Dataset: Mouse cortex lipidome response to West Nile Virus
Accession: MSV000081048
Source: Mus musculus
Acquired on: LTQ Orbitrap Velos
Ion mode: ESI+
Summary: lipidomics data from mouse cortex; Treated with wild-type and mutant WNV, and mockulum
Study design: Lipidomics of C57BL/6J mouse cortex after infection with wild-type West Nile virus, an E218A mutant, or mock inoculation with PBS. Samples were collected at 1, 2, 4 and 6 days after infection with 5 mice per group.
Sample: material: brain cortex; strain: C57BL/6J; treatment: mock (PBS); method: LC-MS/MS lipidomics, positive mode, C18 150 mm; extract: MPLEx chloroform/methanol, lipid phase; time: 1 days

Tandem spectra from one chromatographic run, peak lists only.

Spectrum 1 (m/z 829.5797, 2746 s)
LARGE:
731.484
MEDIUM:
749.494
SMALL:
183.909; 674.398; 688.479; 742.680

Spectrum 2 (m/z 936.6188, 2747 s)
LARGE:
878.293; 918.685
MEDIUM:
244.155; 259.218; 313.388; 341.180; 576.358; 590.631; 598.426; 624.513; 657.594; 663.495; 671.429; 751.644; 753.662; 849.795; 873.616; 890.954; 912.860
SMALL:
281.274; 385.394; 676.617

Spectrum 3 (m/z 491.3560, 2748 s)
LARGE:
474.348
MEDIUM:
408.347; 473.409
SMALL:
150.860; 170.037; 208.132; 351.283; 352.301; 390.311; 417.298; 419.389; 437.429

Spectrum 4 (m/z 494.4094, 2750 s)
LARGE:
449.460
MEDIUM:
448.809; 476.503; 477.448
SMALL:
222.182; 352.399; 439.288

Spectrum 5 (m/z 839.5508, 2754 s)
LARGE:
576.288; 726.995; 728.260; 783.625; 820.918; 822.704
MEDIUM:
807.617

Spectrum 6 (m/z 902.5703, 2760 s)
LARGE:
843.516
SMALL:
647.151; 662.488; 665.712; 713.418; 719.522; 726.541; 751.079; 794.493; 815.505; 819.283; 848.782; 884.897

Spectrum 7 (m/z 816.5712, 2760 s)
LARGE:
599.527
MEDIUM:
744.420; 798.546
SMALL:
509.332; 537.419; 600.401; 621.565; 676.270; 757.808; 785.711; 797.507

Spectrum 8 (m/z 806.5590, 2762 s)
LARGE:
183.988
MEDIUM:
185.021; 665.534; 806.562
SMALL:
185.994; 370.175; 588.385; 621.490; 708.544; 719.436; 788.586

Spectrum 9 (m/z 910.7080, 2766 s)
LARGE:
650.562; 725.632; 727.514; 851.494; 910.712
MEDIUM:
631.570; 648.580; 691.435; 728.591; 812.395; 892.644; 904.101
SMALL:
300.274; 431.356; 547.289; 550.312; 573.341; 606.164; 649.583; 803.245; 852.603; 854.563

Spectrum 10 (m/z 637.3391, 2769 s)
LARGE:
431.181; 432.233
MEDIUM:
375.099; 376.167; 581.252
SMALL:
311.118; 337.234; 353.267; 354.315; 367.204; 368.265; 385.303; 417.174; 606.216

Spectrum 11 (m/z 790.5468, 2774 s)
LARGE:
649.528
MEDIUM:
772.597
SMALL:
199.095; 291.303; 351.273; 392.340; 399.293; 509.219; 522.268; 648.468; 650.629; 692.777; 773.549

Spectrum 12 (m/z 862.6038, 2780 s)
LARGE:
677.572; 764.598
MEDIUM:
775.575; 777.562; 803.440; 844.630
SMALL:
513.214; 521.392; 606.280; 655.604; 675.699; 676.596; 682.675; 722.670; 753.622; 776.544; 780.652; 807.435; 819.554; 826.441; 829.747; 845.729

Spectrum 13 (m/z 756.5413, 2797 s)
LARGE:
183.976
MEDIUM:
185.079
SMALL:
607.481; 668.639; 697.523; 738.610

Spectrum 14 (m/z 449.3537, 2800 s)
LARGE:
290.113; 291.072
MEDIUM:
141.107; 142.133; 289.091; 309.179; 431.359
SMALL:
86.120; 100.120; 143.091; 148.981; 149.951; 151.079; 155.083; 263.198; 307.172; 308.236; 403.012; 404.253; 432.322

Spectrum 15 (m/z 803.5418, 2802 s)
LARGE:
183.932; 785.557
MEDIUM:
185.021; 386.306; 418.309; 419.463; 524.486
SMALL:
221.974; 309.256; 385.467; 440.265; 441.193; 561.430; 563.527; 658.092; 721.649; 743.781; 744.630; 760.228; 771.552; 775.727; 786.614

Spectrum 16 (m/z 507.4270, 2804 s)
LARGE:
462.410; 489.377
MEDIUM:
461.474
SMALL:
182.828; 223.126; 224.906; 227.259; 237.184; 253.021; 279.116; 287.184; 317.127; 326.089; 377.350; 393.362; 420.375; 432.294; 439.305; 447.335; 451.356; 473.244; 477.526

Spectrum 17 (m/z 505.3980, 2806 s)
LARGE:
460.242; 487.525
MEDIUM:
473.499; 488.538; 496.768
SMALL:
151.986; 201.003; 206.048; 407.660; 415.101; 417.373; 445.438; 461.100; 469.286; 470.324; 489.295

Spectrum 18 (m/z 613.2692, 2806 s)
LARGE:
596.143
MEDIUM:
239.198; 340.022
SMALL:
327.314

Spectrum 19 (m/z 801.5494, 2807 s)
LARGE:
219.267; 518.447; 742.629; 745.751; 757.730; 783.822; 784.605
MEDIUM:
184.121; 203.105; 227.118; 281.147; 417.298; 423.396; 527.454; 629.643; 703.784; 735.926; 741.592; 758.728
SMALL:
186.064; 551.366; 759.480

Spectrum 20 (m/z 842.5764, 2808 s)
LARGE:
625.623; 842.568
MEDIUM:
783.482
SMALL:
198.954; 199.959; 327.229; 339.259; 458.248; 538.469; 559.339; 560.393; 601.900; 634.509; 657.783; 696.679; 718.770; 744.317; 754.670; 757.638; 761.569; 810.470; 824.643

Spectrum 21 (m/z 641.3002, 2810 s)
LARGE:
609.771; 624.083
MEDIUM:
291.162; 297.276; 313.301; 321.274; 341.332; 371.321; 384.385; 410.338; 485.198; 509.295; 535.367; 567.208; 580.536; 596.759
SMALL:
312.342; 435.345

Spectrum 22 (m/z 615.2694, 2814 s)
LARGE:
598.170
MEDIUM:
239.292
SMALL:
240.252; 340.015; 340.983; 342.001; 570.348

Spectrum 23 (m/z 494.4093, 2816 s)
LARGE:
439.354
MEDIUM:
111.057; 154.959; 400.380; 406.002; 448.274; 458.352; 477.342; 489.013
SMALL:
438.243; 449.549

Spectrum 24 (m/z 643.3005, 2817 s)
LARGE:
358.279; 537.535; 580.710; 625.576
MEDIUM:
303.220; 383.261; 400.416; 429.221; 544.712; 584.634

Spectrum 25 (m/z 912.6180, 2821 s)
LARGE:
727.655
MEDIUM:
577.681; 729.494; 853.756
SMALL:
417.265; 476.274; 520.420; 650.134; 652.539; 726.696; 732.553; 750.830; 771.552; 786.550; 814.732; 825.605; 827.690; 852.958; 854.663; 887.694; 893.975; 894.827

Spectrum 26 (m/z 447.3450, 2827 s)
LARGE:
289.067
MEDIUM:
141.106
SMALL:
85.099; 99.108; 148.992; 307.185

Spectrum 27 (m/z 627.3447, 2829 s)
LARGE:
340.402; 341.297
MEDIUM:
339.286; 342.294; 343.372
SMALL:
131.096; 200.102; 203.170; 247.281; 267.219; 269.286; 345.392; 371.375; 562.716; 564.651

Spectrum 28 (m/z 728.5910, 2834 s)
LARGE:
264.268; 265.271
MEDIUM:
184.073; 252.268; 253.271; 266.274
SMALL:
121.101; 254.275; 282.278; 283.281; 284.286; 548.530; 550.550

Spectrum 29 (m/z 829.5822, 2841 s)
LARGE:
645.427; 742.481
MEDIUM:
366.304; 444.313; 545.409; 546.991; 574.479; 646.586; 673.194; 743.459; 770.694
SMALL:
219.070; 445.381; 700.615

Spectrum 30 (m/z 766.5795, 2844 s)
LARGE:
625.542
SMALL:
267.222; 341.261; 748.554

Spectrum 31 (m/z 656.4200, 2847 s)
LARGE:
499.239
MEDIUM:
443.177
SMALL:
555.302

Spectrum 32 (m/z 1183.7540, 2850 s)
LARGE:
519.607; 533.129; 586.555; 811.789; 834.355; 872.641; 951.684; 968.423; 971.721; 1066.718; 1074.446; 1080.491; 1098.946; 1122.391; 1141.790; 1165.745
MEDIUM:
421.354; 568.502; 674.318; 712.571; 730.627; 843.726

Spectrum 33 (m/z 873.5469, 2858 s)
LARGE:
264.268; 265.271
MEDIUM:
184.073; 327.289
SMALL:
189.163; 234.787; 252.268; 253.271; 282.277; 283.279; 287.239; 303.151; 326.098; 344.904; 348.932; 354.884; 439.528; 447.339; 603.877; 685.229; 698.369; 729.642

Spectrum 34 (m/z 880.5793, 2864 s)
LARGE:
184.003
MEDIUM:
552.233; 695.532
SMALL:
373.225; 487.185; 530.276; 553.270; 570.376; 735.701; 793.568; 837.575

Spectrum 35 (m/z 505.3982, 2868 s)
LARGE:
487.536
MEDIUM:
281.070; 342.854; 455.385; 488.377
SMALL:
176.985; 281.843; 282.967; 324.178; 378.911; 414.959; 417.026; 447.195; 460.474

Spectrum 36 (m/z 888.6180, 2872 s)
LARGE:
703.640
MEDIUM:
287.009; 702.510; 705.511; 803.590; 829.377; 830.495
SMALL:
625.704; 628.681; 632.431; 694.449; 700.767; 701.700; 707.354; 790.593; 801.440; 806.681; 870.692

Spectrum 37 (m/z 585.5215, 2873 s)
LARGE:
269.174
MEDIUM:
203.106; 281.267; 287.209
SMALL:
129.014; 131.044; 133.033; 157.129; 159.097; 171.172; 175.171; 185.064; 187.216; 213.153; 227.171; 241.288; 271.235; 299.316; 343.332; 345.310; 353.324; 567.560

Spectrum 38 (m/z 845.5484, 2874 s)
LARGE:
585.461
MEDIUM:
660.581
SMALL:
269.214; 548.328; 559.266; 653.281; 720.349; 722.729; 745.605; 774.470; 787.606; 827.558

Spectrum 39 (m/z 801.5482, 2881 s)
LARGE:
743.238
MEDIUM:
730.651; 757.511
SMALL:
343.042; 487.551; 660.621; 682.391; 691.868; 741.646

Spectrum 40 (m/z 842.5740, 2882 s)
LARGE:
545.390; 659.410; 673.745; 715.089; 718.661; 755.488; 824.566
MEDIUM:
252.151; 380.181; 432.466; 559.511; 634.000; 658.349; 674.703; 783.775; 811.486

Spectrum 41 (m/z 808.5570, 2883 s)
LARGE:
184.073
MEDIUM:
207.997
SMALL:
185.076; 186.078; 341.304; 623.499; 667.526

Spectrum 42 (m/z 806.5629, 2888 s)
LARGE:
184.022
MEDIUM:
184.984; 487.256; 531.174; 607.631; 644.564; 705.473; 788.625
SMALL:
186.112; 373.325; 413.309; 448.240; 478.352; 494.512; 551.467; 552.430; 588.487; 621.355; 626.637; 661.525; 664.642; 787.455

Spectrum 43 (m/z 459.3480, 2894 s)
LARGE:
376.254; 442.302
SMALL:
170.077; 205.980; 254.208

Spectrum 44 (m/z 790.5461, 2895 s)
LARGE:
649.655; 710.563
MEDIUM:
341.362; 530.612; 548.667
SMALL:
312.195; 339.284; 392.314; 421.275; 448.284; 450.177; 524.372; 583.563; 593.631; 610.612; 621.652; 628.710; 637.235; 648.243; 692.805; 711.517; 772.733

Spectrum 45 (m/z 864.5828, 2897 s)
LARGE:
184.056; 607.481
MEDIUM:
258.069; 681.613; 784.541; 806.628
SMALL:
324.401; 353.030; 382.276; 480.396; 554.369; 555.957; 566.334; 679.626; 705.529; 713.651; 762.751; 763.582; 787.577; 805.520; 821.639; 846.800

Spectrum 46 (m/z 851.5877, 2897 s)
LARGE:
102.055
SMALL:
95.085; 121.101; 184.073; 279.267; 324.287

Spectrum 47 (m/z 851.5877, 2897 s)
LARGE:
607.504
MEDIUM:
324.302; 385.230; 566.318; 806.638
SMALL:
496.275; 805.897

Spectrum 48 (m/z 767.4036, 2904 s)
LARGE:
626.638
MEDIUM:
341.371; 643.526
SMALL:
200.159; 268.948; 342.339; 361.177; 375.183; 439.252; 483.381; 587.496; 625.655; 633.437; 669.437; 735.117; 749.745

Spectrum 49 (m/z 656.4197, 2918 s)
LARGE:
499.239; 555.302
MEDIUM:
611.364
SMALL:
443.176

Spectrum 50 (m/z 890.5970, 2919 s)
LARGE:
633.555; 691.489; 705.566; 789.517; 845.416
MEDIUM:
258.001; 627.357; 704.673; 771.633
SMALL:
535.387; 548.318; 576.395; 624.405; 649.996; 651.694; 790.453; 792.566; 803.590; 830.782; 832.612; 854.886; 872.654

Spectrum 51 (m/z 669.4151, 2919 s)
LARGE:
611.445; 624.333
SMALL:
288.098; 295.295; 311.319; 336.256; 365.344; 367.260; 396.487; 469.241; 482.365; 510.430; 567.476; 577.091; 597.550; 609.205; 610.274; 623.280; 636.536; 651.625; 652.387; 664.109

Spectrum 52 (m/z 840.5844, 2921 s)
LARGE:
655.568
MEDIUM:
653.681; 654.627
SMALL:
258.086; 456.428; 480.252; 583.507; 600.143; 651.584; 652.687; 699.566; 739.537; 742.636; 808.654; 822.741

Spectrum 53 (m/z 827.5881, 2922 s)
LARGE:
102.055; 184.073
SMALL:
185.076; 279.269

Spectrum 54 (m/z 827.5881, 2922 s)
LARGE:
542.346; 583.604
MEDIUM:
324.268; 361.382; 782.194; 809.752
SMALL:
184.061; 237.119; 496.522; 497.383; 544.549; 564.009; 671.258; 672.460; 755.638; 771.402

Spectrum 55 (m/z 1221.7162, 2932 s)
LARGE:
611.394; 612.362
MEDIUM:
499.224; 500.206; 555.323; 556.297
SMALL:
1204.976

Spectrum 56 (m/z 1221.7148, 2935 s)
LARGE:
611.437
MEDIUM:
499.270; 555.367
SMALL:
1203.812

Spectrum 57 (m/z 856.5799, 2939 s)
LARGE:
183.957
SMALL:
186.141; 245.083; 515.385; 526.340; 596.287; 671.469; 719.449; 758.588; 837.704

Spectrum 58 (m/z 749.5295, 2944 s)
LARGE:
184.073
MEDIUM:
311.237
SMALL:
95.085; 145.851; 155.009; 173.018; 185.076; 186.077; 211.147; 213.161; 283.242; 293.226; 295.930; 341.304; 374.247; 385.271; 386.281; 432.145; 565.060; 577.521; 580.174; 651.501

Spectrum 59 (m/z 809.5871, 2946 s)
LARGE:
184.073
MEDIUM:
185.077; 186.077
SMALL:
125.000

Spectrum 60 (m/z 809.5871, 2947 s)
LARGE:
183.991
MEDIUM:
185.056; 186.046
SMALL:
610.632; 711.449

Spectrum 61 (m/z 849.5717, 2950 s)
LARGE:
578.652; 651.680; 831.553
MEDIUM:
565.318; 577.600; 649.586; 654.729; 664.729; 667.307; 790.463; 791.617; 805.334; 808.700; 832.853
SMALL:
184.129; 522.293; 713.607; 723.664; 751.606; 762.632; 789.371; 807.640

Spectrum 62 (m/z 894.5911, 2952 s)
LARGE:
836.510
MEDIUM:
651.600; 757.499
SMALL:
652.364; 709.592; 796.759

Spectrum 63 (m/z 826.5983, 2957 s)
LARGE:
808.632
SMALL:
184.110; 253.941; 387.969; 408.049; 524.813; 641.689; 702.475; 728.528
